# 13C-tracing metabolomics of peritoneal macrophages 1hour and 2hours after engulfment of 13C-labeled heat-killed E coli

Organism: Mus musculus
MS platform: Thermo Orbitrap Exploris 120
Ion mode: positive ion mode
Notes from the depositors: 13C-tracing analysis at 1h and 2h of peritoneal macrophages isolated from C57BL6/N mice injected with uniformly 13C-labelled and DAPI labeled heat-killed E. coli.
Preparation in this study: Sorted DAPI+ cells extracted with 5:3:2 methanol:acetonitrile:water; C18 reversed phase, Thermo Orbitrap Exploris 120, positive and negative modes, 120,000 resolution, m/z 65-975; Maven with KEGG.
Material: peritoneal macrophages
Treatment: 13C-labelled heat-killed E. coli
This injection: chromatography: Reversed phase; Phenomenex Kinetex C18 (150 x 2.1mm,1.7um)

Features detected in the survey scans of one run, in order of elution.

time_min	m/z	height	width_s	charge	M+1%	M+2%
2.14	463.805	3.6e5	2	2	55	-
2.14	381.330	2.0e5	21	-	-	-
2.14	822.498	1.3e5	1	1	56	-
2.14	466.283	8.8e4	2	-	-	-
2.14	823.641	7.6e4	27	1	59	-
2.14	373.295	7.3e4	2	-	-	-
2.15	439.314	6.7e5	2	2	41	-
2.15	441.792	4.6e5	2	2	50	-
2.15	140.082	4.4e5	2	-	-	-
2.15	659.984	3.6e5	5	-	-	-
2.15	526.293	3.0e5	2	1	37	-
2.15	407.346	2.6e5	25	-	-	-
2.15	578.273	2.0e5	5	-	-	-
2.15	413.287	1.9e5	2	-	-	-
2.15	860.594	1.5e5	2	1	39	-
2.15	721.594	1.4e5	18	1	25	-
2.15	444.269	1.3e5	2	-	-	-
2.15	834.601	1.1e5	13	-	-	-
2.15	662.963	8.3e4	4	-	-	-
2.15	836.670	8.2e4	20	-	-	-
2.15	83.618	5.7e4	20	-	-	-
2.15	769.496	5.0e4	4	-	-	-
2.15	80.618	4.6e4	12	-	-	-
2.15	865.550	4.5e4	1	-	-	-
2.15	419.778	4.4e5	2	2	42	-
2.15	816.568	2.9e5	2	1	54	-
2.15	478.322	2.9e5	2	1	42	-
2.15	716.523	2.4e5	18	-	-	-
2.15	370.368	1.3e5	2	-	-	-
2.15	137.133	1.1e5	3	-	-	-
2.15	353.294	1.1e5	5	-	-	-
2.15	239.664	9.3e4	1	-	-	-
2.15	702.563	9.0e4	12	-	-	-
2.15	82.048	6.6e4	5	-	-	-
2.15	793.543	4.7e4	2	-	-	-
2.16	332.331	4.2e5	3	1	21	-
2.16	417.301	4.1e5	2	2	44	-
2.16	250.119	1.3e5	1	-	-	-
2.16	821.524	1.2e5	2	1	60	-
2.16	422.256	1.2e5	2	-	-	-
2.16	787.669	7.3e4	16	-	-	-
2.16	353.801	4.3e4	1	-	-	-
2.16	772.542	5.9e5	2	1	47	-
2.16	659.482	5.3e5	4	1	33	-
2.16	397.765	2.8e5	2	2	36	-
2.16	661.959	2.7e5	5	2	66	-
2.16	777.498	2.2e5	2	1	47	-
2.16	452.374	1.5e5	2	-	-	-
2.16	400.243	1.3e5	2	-	-	-
2.16	395.288	1.1e5	2	-	-	-
2.16	428.374	8.2e4	3	-	-	-
2.16	130.098	5.3e4	3	-	-	-
2.16	183.138	5.2e4	2	-	-	-
2.16	733.472	4.1e5	2	1	40	-
2.16	707.542	3.8e5	17	-	-	-
2.16	720.591	3.0e5	23	-	-	-
2.16	212.201	2.7e5	1	-	-	-
2.16	524.275	2.3e5	2	1	26	-
2.16	414.358	1.3e5	2	-	-	-
2.16	468.309	1.3e5	2	-	-	-
2.16	371.228	8.4e4	3	-	-	-
2.16	660.986	8.3e4	4	-	-	-
2.16	327.271	7.1e4	21	-	-	-
2.16	794.570	6.6e4	18	-	-	-
2.16	406.840	5.0e4	2	-	-	-
2.16	84.510	4.7e4	19	-	-	-
2.17	689.445	5.3e5	2	1	39	10
2.17	394.278	3.0e5	2	1	28	-
2.17	718.575	1.7e5	53	1	50	-
2.17	327.201	1.2e5	4	-	-	-
2.17	183.174	1.0e5	5	-	-	-
2.17	833.651	7.1e4	33	-	-	-
2.17	712.521	6.6e4	2	-	-	-
2.17	99.056	9.1e5	1	-	-	-
2.17	645.419	6.7e5	2	1	34	-
2.17	668.495	1.2e5	2	-	-	-
2.17	283.175	1.2e5	4	-	-	-
2.17	71.163	7.9e4	1	-	-	-
2.17	624.469	7.9e4	2	-	-	-
2.17	87.055	7.7e4	7	-	-	-
2.17	125.071	7.5e4	6	-	-	-
2.17	130.134	6.5e4	1	-	-	-
2.17	117.066	6.4e4	5	-	-	-
2.17	84.064	5.9e4	5	-	-	-
2.17	741.527	5.3e4	12	-	-	-
2.17	142.134	4.8e4	2	-	-	-
2.18	478.293	1.2e5	4	-	-	-
2.18	191.143	9.7e4	1	-	-	-
2.18	66.271	7.3e4	2	-	-	-
2.18	601.393	7.0e5	2	1	32	-
2.18	775.546	1.2e5	25	-	-	-
2.18	642.424	8.3e4	5	-	-	-
2.18	235.133	6.7e4	1	-	-	-
2.19	637.469	7.9e5	4	2	68	-
2.19	557.366	6.5e5	2	1	38	-
2.19	639.946	4.4e5	4	2	56	-
2.19	183.080	1.9e5	2	-	-	-
2.19	288.253	1.5e5	1	-	-	-
2.19	536.416	1.2e5	2	-	-	-
2.19	580.442	1.0e5	2	-	-	-
